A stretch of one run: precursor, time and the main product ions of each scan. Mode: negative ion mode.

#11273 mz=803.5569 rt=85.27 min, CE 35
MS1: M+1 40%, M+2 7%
peaks = {743.4377: 999, 785.6486: 29}

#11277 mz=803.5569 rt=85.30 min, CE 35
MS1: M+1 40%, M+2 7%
peaks = {510.5529: 28, 527.5889: 50, 741.8564: 32, 743.3764: 113, 744.5642: 999, 757.8754: 167, 758.4883: 574, 760.3681: 27, 786.2121: 30}

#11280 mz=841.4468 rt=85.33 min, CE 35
peaks = {249.2457: 224, 311.3121: 88, 369.3163: 106, 379.1601: 247, 397.1890: 640, 415.2471: 97, 475.0415: 95, 591.1942: 999, 609.3572: 381, 629.1610: 400, 647.2621: 286, 695.3857: 93, 779.2809: 100, 781.4874: 218, 797.0086: 117, 807.4120: 326, 808.7128: 59, 823.0956: 77}

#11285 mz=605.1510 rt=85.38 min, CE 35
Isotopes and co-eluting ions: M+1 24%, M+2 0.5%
peaks = {268.1175: 25, 269.0898: 999, 311.1494: 37, 443.1174: 48, 455.2009: 22, 473.1425: 362, 545.1789: 342, 563.1850: 687}

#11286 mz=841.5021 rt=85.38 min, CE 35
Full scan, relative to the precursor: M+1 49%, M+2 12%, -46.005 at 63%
peaks = {253.0783: 97, 379.1842: 588, 397.1944: 679, 415.3796: 147, 590.5752: 263, 591.2135: 999, 609.1325: 502, 629.1326: 510, 647.0343: 239, 730.6939: 185, 736.9326: 171, 765.0212: 65, 779.2497: 220, 781.1215: 89, 805.2155: 66, 807.7328: 151, 808.6515: 109, 819.4481: 70}

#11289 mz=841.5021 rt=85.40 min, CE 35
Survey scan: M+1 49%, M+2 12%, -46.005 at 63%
peaks = {343.3859: 200, 379.3649: 620, 380.1336: 432, 397.2742: 592, 398.3116: 199, 512.2192: 282, 591.0839: 370, 592.3438: 999, 609.3140: 200, 610.4286: 315, 629.6159: 266, 630.2652: 308, 633.1554: 341, 648.1857: 336, 782.5971: 481, 796.4324: 265, 808.4692: 836, 824.1763: 389}

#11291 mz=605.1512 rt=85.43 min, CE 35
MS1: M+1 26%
peaks = {269.1006: 999, 311.1621: 32, 443.2638: 49, 455.0682: 25, 473.1139: 351, 545.2798: 342, 563.1850: 710}

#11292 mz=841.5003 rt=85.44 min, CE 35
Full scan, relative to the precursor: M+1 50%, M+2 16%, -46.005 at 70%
peaks = {249.3134: 361, 282.9549: 203, 379.1302: 507, 397.2676: 999, 415.3318: 334, 445.3079: 108, 586.4470: 182, 591.2490: 959, 609.3163: 717, 628.8455: 298, 647.3087: 309, 753.5550: 107, 779.3832: 526, 795.5026: 155, 796.8267: 114, 807.4996: 426, 809.2048: 88, 823.3130: 148}

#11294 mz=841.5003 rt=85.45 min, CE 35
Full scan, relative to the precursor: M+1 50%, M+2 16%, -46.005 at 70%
peaks = {277.0176: 239, 283.1891: 499, 398.2823: 525, 591.2833: 403, 592.3254: 999, 609.3559: 296, 610.2367: 456, 629.3957: 446, 631.2457: 239, 648.2136: 567, 708.3148: 304, 754.3792: 186, 766.3684: 652, 780.3005: 398, 781.3121: 235, 786.7365: 226, 798.0470: 202, 808.7609: 361}

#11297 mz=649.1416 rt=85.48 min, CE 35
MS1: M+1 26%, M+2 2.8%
peaks = {597.6485: 24, 605.2602: 999, 630.6170: 25, 631.4918: 50}

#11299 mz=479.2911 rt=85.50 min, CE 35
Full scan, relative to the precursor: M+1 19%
peaks = {281.2990: 999}

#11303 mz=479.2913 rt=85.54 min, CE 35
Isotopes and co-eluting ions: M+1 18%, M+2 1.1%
peaks = {281.2830: 999}

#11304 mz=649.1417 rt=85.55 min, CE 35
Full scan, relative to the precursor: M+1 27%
peaks = {423.7355: 34, 479.3829: 20, 483.4789: 26, 563.2054: 37, 588.1916: 37, 589.2457: 29, 602.6282: 37, 605.1572: 999, 619.4035: 31, 631.6285: 43}

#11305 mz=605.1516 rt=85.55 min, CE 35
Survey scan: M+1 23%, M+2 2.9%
peaks = {269.1141: 702, 270.1675: 872, 311.0375: 33, 312.1106: 39, 444.1228: 94, 456.2587: 29, 473.2311: 83, 474.2753: 377, 538.2612: 24, 545.3990: 89, 546.1827: 461, 561.8210: 35, 563.0610: 118, 564.1604: 999, 564.9084: 40, 588.1404: 24}

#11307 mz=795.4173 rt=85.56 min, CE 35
peaks = {249.1775: 70, 253.1209: 202, 291.3135: 71, 309.3148: 282, 327.2972: 110, 545.2111: 242, 559.4855: 66, 563.2960: 42, 633.3475: 346, 651.4581: 129, 713.3773: 102, 730.9071: 999, 733.1921: 21, 749.1154: 323, 749.7511: 94, 751.2029: 59}

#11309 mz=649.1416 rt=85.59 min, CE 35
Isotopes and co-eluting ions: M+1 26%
peaks = {605.2493: 999, 630.9362: 21}

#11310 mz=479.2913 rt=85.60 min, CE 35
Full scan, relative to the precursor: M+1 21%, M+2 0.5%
peaks = {281.2922: 999}

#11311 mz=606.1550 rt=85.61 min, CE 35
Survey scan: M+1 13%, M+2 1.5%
peaks = {269.0104: 960, 270.1525: 978, 312.2425: 40, 444.2093: 31, 455.5380: 28, 473.1351: 121, 474.1466: 417, 545.4431: 107, 546.2904: 410, 563.1801: 113, 564.2546: 999, 570.2534: 34}

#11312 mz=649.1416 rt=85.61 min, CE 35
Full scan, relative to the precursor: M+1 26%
peaks = {315.1942: 55, 393.2313: 24, 453.4514: 35, 473.2950: 21, 480.4805: 29, 485.4627: 37, 528.6374: 32, 573.3652: 29, 576.3132: 33, 579.2589: 27, 586.3943: 54, 590.4064: 50, 600.2426: 38, 604.2181: 68, 606.2632: 999, 631.8354: 77, 635.9294: 23}

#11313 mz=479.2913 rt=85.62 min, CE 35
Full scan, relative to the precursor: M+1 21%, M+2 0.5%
peaks = {281.2674: 409, 282.3207: 999}

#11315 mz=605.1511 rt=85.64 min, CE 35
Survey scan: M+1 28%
peaks = {269.0419: 999, 270.0619: 953, 311.1243: 42, 312.2085: 28, 443.0953: 38, 444.0714: 85, 455.2559: 25, 456.2488: 37, 473.1331: 206, 474.1196: 474, 545.1635: 52, 546.1390: 410, 563.2448: 163, 564.2448: 964, 570.3146: 21}

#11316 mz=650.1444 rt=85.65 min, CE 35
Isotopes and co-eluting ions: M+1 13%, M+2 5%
peaks = {396.2063: 26, 521.5121: 32, 563.2315: 33, 569.4667: 47, 590.3359: 28, 604.3171: 35, 606.1132: 999, 607.9724: 46, 631.4585: 132}

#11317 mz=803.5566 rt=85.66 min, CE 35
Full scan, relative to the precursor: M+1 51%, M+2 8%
peaks = {279.2998: 30, 743.4164: 999}

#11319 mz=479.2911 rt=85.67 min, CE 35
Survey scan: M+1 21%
peaks = {281.2590: 462, 282.2886: 999}

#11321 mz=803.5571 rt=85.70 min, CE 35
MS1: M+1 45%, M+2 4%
peaks = {743.4284: 999}

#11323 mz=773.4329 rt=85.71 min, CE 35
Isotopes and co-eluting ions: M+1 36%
peaks = {259.0342: 170, 298.1484: 166, 315.3828: 219, 379.2983: 219, 437.2396: 207, 443.1125: 251, 668.8046: 352, 676.9694: 337, 691.2994: 300, 719.5958: 271, 727.0508: 438, 729.0518: 999, 733.1712: 315, 737.1622: 324, 741.6570: 204, 754.7440: 481, 755.4308: 347, 758.3019: 287}

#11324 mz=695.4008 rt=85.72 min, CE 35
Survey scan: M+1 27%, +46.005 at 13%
peaks = {249.2563: 70, 415.3741: 47, 439.3333: 33, 441.2218: 130, 459.2765: 25, 461.3613: 46, 462.2993: 43, 463.3517: 84, 537.4398: 22, 631.0076: 999, 651.3993: 37, 659.9201: 28, 675.2208: 23, 677.0168: 79, 677.6470: 48}

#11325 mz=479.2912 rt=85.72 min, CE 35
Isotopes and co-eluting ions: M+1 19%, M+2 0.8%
peaks = {281.2328: 444, 282.2999: 999}

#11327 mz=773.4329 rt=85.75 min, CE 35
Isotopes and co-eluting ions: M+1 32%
peaks = {275.1229: 400, 291.0443: 827, 353.1595: 261, 374.0378: 407, 398.3846: 349, 400.9011: 236, 485.1418: 208, 537.9024: 345, 541.6170: 442, 562.6476: 322, 604.6197: 681, 645.1746: 418, 655.6595: 233, 695.2096: 299, 729.3328: 999, 752.9576: 584, 754.5049: 781, 764.6973: 261}

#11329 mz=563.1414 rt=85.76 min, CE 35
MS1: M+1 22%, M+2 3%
peaks = {269.0598: 999, 311.0143: 46, 431.1747: 196, 443.1478: 32, 479.4079: 20}

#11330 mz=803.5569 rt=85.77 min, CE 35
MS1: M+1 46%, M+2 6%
peaks = {743.4534: 999}

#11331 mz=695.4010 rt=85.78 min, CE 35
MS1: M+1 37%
peaks = {209.1698: 29, 279.3142: 85, 415.3070: 62, 441.3750: 96, 443.3098: 46, 444.3109: 22, 445.2327: 25, 461.4116: 74, 462.3652: 82, 463.2259: 76, 537.4422: 42, 631.0790: 999, 649.3388: 29, 651.1971: 36, 658.9987: 23, 667.1205: 28, 676.9814: 95, 677.6496: 108}

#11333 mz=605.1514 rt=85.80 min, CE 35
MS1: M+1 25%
peaks = {269.1000: 999, 311.1021: 49, 443.2061: 55, 455.1841: 29, 473.1588: 313, 545.1346: 180, 563.1946: 510}

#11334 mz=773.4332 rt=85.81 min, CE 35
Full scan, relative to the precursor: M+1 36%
peaks = {414.3663: 172, 443.2120: 360, 513.3385: 140, 527.9500: 151, 605.1692: 222, 605.7931: 164, 611.6312: 193, 633.0993: 147, 677.1686: 261, 699.7086: 143, 705.5051: 205, 725.6193: 139, 726.9646: 487, 728.9891: 999, 733.0484: 165, 734.9286: 159, 743.5382: 619, 755.0677: 266}

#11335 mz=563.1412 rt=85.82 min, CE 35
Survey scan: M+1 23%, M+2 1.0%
peaks = {269.0915: 999, 311.1907: 30, 431.1398: 164, 443.2276: 46}

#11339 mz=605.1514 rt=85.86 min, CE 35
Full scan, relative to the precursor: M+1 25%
peaks = {269.0942: 999, 311.1510: 40, 443.1874: 38, 473.1606: 328, 545.2236: 172, 563.2127: 462}

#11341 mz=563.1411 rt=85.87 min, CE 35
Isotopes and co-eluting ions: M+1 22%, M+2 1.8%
peaks = {269.0357: 999, 311.1385: 24, 413.1516: 23, 431.2177: 200, 443.1906: 31}

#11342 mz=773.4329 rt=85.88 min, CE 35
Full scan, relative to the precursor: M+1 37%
peaks = {299.2233: 481, 392.7321: 804, 490.4355: 393, 594.3584: 678, 628.9285: 404, 630.1074: 769, 630.9977: 485, 653.4973: 408, 655.7720: 656, 659.0585: 507, 662.8242: 974, 706.2428: 660, 721.4387: 524, 727.6460: 605, 728.3393: 909, 737.9506: 563, 754.7999: 999, 756.5648: 764}

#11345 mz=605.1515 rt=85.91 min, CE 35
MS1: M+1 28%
peaks = {269.1354: 999, 311.0765: 49, 443.2276: 48, 473.2627: 319, 545.1662: 199, 563.2071: 488}

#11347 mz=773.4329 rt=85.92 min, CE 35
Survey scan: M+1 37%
peaks = {505.1993: 157, 509.4463: 209, 537.3337: 238, 557.5285: 118, 562.8187: 225, 581.2628: 146, 648.9866: 95, 678.0520: 82, 684.1225: 189, 694.6955: 163, 699.7782: 182, 712.1739: 480, 728.3958: 999, 729.8494: 177, 736.2337: 159, 742.7060: 94, 747.5897: 120, 754.9379: 248}

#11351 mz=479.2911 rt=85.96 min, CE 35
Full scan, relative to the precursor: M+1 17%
peaks = {281.2731: 999}

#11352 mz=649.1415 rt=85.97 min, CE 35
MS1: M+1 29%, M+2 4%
peaks = {605.2568: 999}

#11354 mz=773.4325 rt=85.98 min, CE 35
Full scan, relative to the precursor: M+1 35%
peaks = {317.3127: 155, 342.8750: 345, 354.9366: 219, 426.3830: 189, 444.2196: 251, 458.1938: 155, 604.3076: 176, 672.5633: 144, 684.0090: 156, 689.0610: 145, 700.3242: 250, 709.6436: 340, 711.3401: 214, 714.0264: 176, 728.5665: 999, 729.8430: 227, 755.9431: 224, 757.5641: 141}

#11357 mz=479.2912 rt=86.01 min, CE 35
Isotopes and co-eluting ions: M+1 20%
peaks = {281.2335: 999}

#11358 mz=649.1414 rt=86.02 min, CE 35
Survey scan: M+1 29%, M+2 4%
peaks = {319.1560: 35, 562.9305: 20, 588.8522: 34, 605.2067: 999, 630.8769: 27}

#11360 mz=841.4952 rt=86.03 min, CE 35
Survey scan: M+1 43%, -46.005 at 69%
peaks = {268.7319: 705, 460.3725: 233, 470.3470: 309, 549.0150: 228, 609.3753: 193, 653.0177: 167, 707.9989: 274, 726.2076: 176, 743.7841: 141, 752.8286: 201, 767.8506: 167, 782.5043: 350, 795.5318: 140, 797.7794: 999, 800.1286: 359, 804.1230: 320, 821.9597: 167, 824.1520: 372}

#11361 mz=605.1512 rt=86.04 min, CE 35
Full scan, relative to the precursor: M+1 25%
peaks = {268.9896: 630, 270.0829: 855, 311.0423: 30, 312.2903: 45, 443.1910: 20, 444.1526: 85, 473.3509: 95, 474.2448: 322, 545.1776: 26, 546.1987: 481, 563.2955: 107, 564.1625: 999, 570.2184: 64}

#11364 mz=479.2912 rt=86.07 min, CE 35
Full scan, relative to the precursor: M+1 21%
peaks = {281.2321: 999}

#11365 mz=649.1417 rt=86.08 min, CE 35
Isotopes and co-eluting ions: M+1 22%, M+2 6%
peaks = {397.1790: 21, 605.2390: 999, 630.3124: 22, 631.5811: 56}

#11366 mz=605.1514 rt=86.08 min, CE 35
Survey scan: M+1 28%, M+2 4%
peaks = {269.0896: 704, 270.0446: 711, 311.2216: 36, 312.0811: 45, 443.3933: 41, 444.1901: 30, 456.1332: 38, 473.2291: 115, 474.2468: 479, 545.5033: 46, 546.2512: 418, 563.2425: 106, 564.1688: 999, 565.3277: 21, 570.4738: 45, 587.9044: 21}

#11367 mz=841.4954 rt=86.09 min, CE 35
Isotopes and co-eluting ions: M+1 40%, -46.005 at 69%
peaks = {397.3394: 999, 473.3501: 121, 591.3474: 179, 610.2642: 147, 654.6215: 197, 666.3019: 297, 738.1181: 147, 754.7090: 128, 758.5680: 240, 782.5781: 238, 785.4571: 229, 796.1978: 502}

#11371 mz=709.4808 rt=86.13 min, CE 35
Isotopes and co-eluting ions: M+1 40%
peaks = {279.2535: 999, 447.3511: 139, 448.3249: 31, 691.7064: 30}

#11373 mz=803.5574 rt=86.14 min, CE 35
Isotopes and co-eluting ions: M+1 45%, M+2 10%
peaks = {743.4951: 999, 757.2643: 40}

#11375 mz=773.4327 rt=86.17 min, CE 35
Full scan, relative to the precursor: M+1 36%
peaks = {407.4803: 389, 485.2565: 288, 505.4870: 278, 529.3840: 748, 537.3005: 266, 541.3975: 320, 564.1204: 308, 587.3987: 438, 685.3535: 225, 689.2532: 769, 695.3499: 424, 697.4597: 220, 705.3317: 518, 727.1171: 920, 729.0078: 999, 737.4606: 368, 739.6312: 331, 755.3524: 378}

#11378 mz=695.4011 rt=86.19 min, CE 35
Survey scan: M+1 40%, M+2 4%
peaks = {279.3480: 28, 415.3095: 99, 433.2592: 21, 435.3199: 66, 441.3464: 26, 463.2435: 23, 481.4033: 26, 621.3087: 23, 631.1058: 999, 649.3492: 34, 651.3205: 65, 676.8569: 78, 677.5541: 91}

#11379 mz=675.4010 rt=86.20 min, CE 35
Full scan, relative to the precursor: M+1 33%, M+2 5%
peaks = {215.1171: 999, 395.1543: 101, 413.2249: 44, 415.3322: 28, 459.1865: 30, 477.2342: 488, 603.3541: 26, 607.0967: 49, 611.2888: 32, 613.5589: 25, 641.5222: 27, 655.0943: 26, 657.3182: 99}

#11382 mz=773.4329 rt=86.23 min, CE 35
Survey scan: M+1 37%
peaks = {249.2291: 312, 295.3118: 448, 507.1435: 290, 545.3923: 225, 682.9323: 527, 685.6967: 393, 697.6948: 298, 705.8334: 252, 713.4362: 233, 715.2859: 238, 725.9482: 329, 726.8871: 999, 727.6924: 232, 728.9564: 603, 729.6768: 215, 738.7728: 467, 744.5107: 960, 754.7770: 528}

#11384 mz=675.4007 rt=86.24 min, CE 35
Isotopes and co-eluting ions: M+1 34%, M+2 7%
peaks = {215.1155: 812, 279.2906: 999, 477.2321: 493, 544.0494: 22, 591.0021: 41, 629.2730: 27, 641.3741: 28, 657.0071: 61}

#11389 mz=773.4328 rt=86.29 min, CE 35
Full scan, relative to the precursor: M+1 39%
peaks = {302.8307: 331, 329.1636: 237, 537.5159: 238, 661.3227: 542, 666.7479: 243, 683.0605: 186, 686.5113: 215, 689.1889: 452, 705.4197: 330, 706.9280: 270, 709.0809: 210, 713.0858: 338, 726.9977: 454, 728.0648: 254, 728.8196: 266, 731.0873: 262, 737.3606: 197, 755.3003: 999}

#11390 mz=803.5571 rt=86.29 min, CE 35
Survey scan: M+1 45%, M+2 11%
peaks = {561.5297: 21, 743.3626: 999, 757.3546: 21}

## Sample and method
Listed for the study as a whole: Petroselinum crispum, blank sample
Instrument: LTQ-FT (Thermo Fisher Scientific)
This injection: cultivar: Paramount; organism: Petroselinum crispum; treatment: greenhouse grown, 15N labeled
Project: LC-MS analysis of parsley
Repository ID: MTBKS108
